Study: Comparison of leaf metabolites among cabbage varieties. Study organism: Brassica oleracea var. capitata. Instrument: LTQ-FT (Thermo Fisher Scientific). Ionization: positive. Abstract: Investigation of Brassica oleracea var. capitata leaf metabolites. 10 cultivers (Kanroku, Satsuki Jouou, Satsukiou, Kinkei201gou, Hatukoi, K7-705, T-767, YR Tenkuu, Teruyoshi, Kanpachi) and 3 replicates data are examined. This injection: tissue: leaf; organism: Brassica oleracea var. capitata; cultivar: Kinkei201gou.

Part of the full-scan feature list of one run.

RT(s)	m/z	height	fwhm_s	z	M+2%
882	274.006	9.9e3	30	-	-
884	471.103	5.3e4	8	-	-
884	641.270	1.5e4	26	-	-
884	379.029	8.5e3	47	-	-
888	660.113	5.2e4	8	-	-
888	465.063	1.7e4	7	-	-
888	382.029	1.4e4	60	-	-
888	482.075	1.3e4	10	-	-
888	471.089	9.7e3	8	-	-
890	610.273	1.2e4	35	-	-
890	385.097	1.1e4	10	-	-
890	309.997	9.8e3	19	-	-
892	380.022	1.4e4	164	-	-
894	429.132	4.6e4	11	-	-
894	1147.756	1.6e4	29	-	-
896	319.140	1.1e4	13	-	-
898	811.919	2.6e4	288	-	-
898	269.810	8.4e3	11	-	-
901	378.039	3.3e4	93	-	-
901	382.029	1.6e4	23	-	-
901	294.263	1.3e4	9	-	-
901	469.348	9.7e3	18	-	-
903	359.753	8.2e3	13	-	-
905	810.373	3.6e4	603	-	-
905	220.117	1.5e4	7	-	-
905	324.207	1.1e4	12	-	-
907	346.095	2.9e4	9	-	-
907	224.185	1.5e4	11	-	-
908	381.035	1.9e4	21	-	-
908	249.206	1.8e4	18	-	-
908	220.115	1.4e4	11	-	-
908	391.283	8.8e3	31	-	-
908	142.097	8.0e3	36	-	-
910	746.235	1.1e4	10	-	-
915	354.076	4.1e4	12	-	-
915	354.070	3.0e4	10	-	-
915	356.074	2.0e4	9	-	-
915	318.154	1.2e4	9	-	-
917	469.353	3.9e4	41	-	-
919	1123.677	4.0e4	107	-	-
923	503.187	3.9e4	11	-	-
923	381.035	2.3e4	29	-	-
925	1140.654	1.5e4	39	-	-
925	541.280	1.3e4	33	-	-
928	566.207	3.1e4	7	-	-
928	224.185	1.5e4	14	-	-
930	294.264	1.4e4	43	-	-
930	1125.682	1.1e4	51	-	-
930	359.750	1.0e4	36	-	-
930	269.814	1.0e4	19	-	-
934	609.292	3.3e4	392	-	-
934	249.206	1.7e4	40	-	-
934	199.108	1.2e4	14	-	-
934	158.081	1.2e4	14	-	-
937	382.029	1.8e4	25	-	-
939	235.176	3.6e4	54	-	-
939	359.745	8.5e3	23	-	-
942	510.194	1.1e4	14	-	-
944	485.119	1.8e4	10	-	-
944	382.029	1.4e4	27	-	-
944	224.185	1.3e4	19	-	-
944	308.000	8.9e3	90	-	-
946	540.946	3.2e4	64	-	-
946	551.853	1.6e4	21	-	-
946	266.228	9.5e3	36	-	-
946	607.265	9.1e3	94	-	-
946	1119.647	8.5e3	134	-	-
948	773.213	2.8e4	9	-	-
948	539.614	1.0e4	45	-	-
948	834.407	8.3e3	60	-	-
948	269.812	8.1e3	35	-	-
950	274.006	1.0e4	43	-	-
952	256.174	1.5e4	11	-	-
952	610.274	1.4e4	43	-	-
952	539.629	1.1e4	61	-	-
956	249.206	1.7e4	45	-	-
956	381.035	1.7e4	17	-	-
957	256.175	5.6e4	11	-	-
957	540.612	4.3e4	110	-	-
957	284.206	2.9e4	6	-	-
957	1146.752	2.4e4	96	-	-
959	195.087	8.3e3	76	-	-
959	142.097	8.1e3	22	-	-
959	224.012	7.6e3	40	-	-
961	541.281	1.3e4	36	-	-
964	811.401	1.9e4	53	-	-
964	268.061	8.6e3	13	-	-
966	773.175	2.1e4	9	-	-
969	469.353	5.0e4	69	1	-
969	224.185	1.8e4	32	-	-
971	532.159	2.1e4	11	-	-
971	610.210	1.5e4	53	-	-
973	309.997	1.1e4	32	-	-
975	342.176	5.7e4	8	-	-
975	540.946	3.7e4	23	-	-
975	810.900	3.5e4	41	-	-
975	342.173	1.3e4	8	-	-
975	198.185	1.3e4	19	-	-
977	810.874	2.9e4	536	-	-
977	1124.680	2.5e4	134	-	-
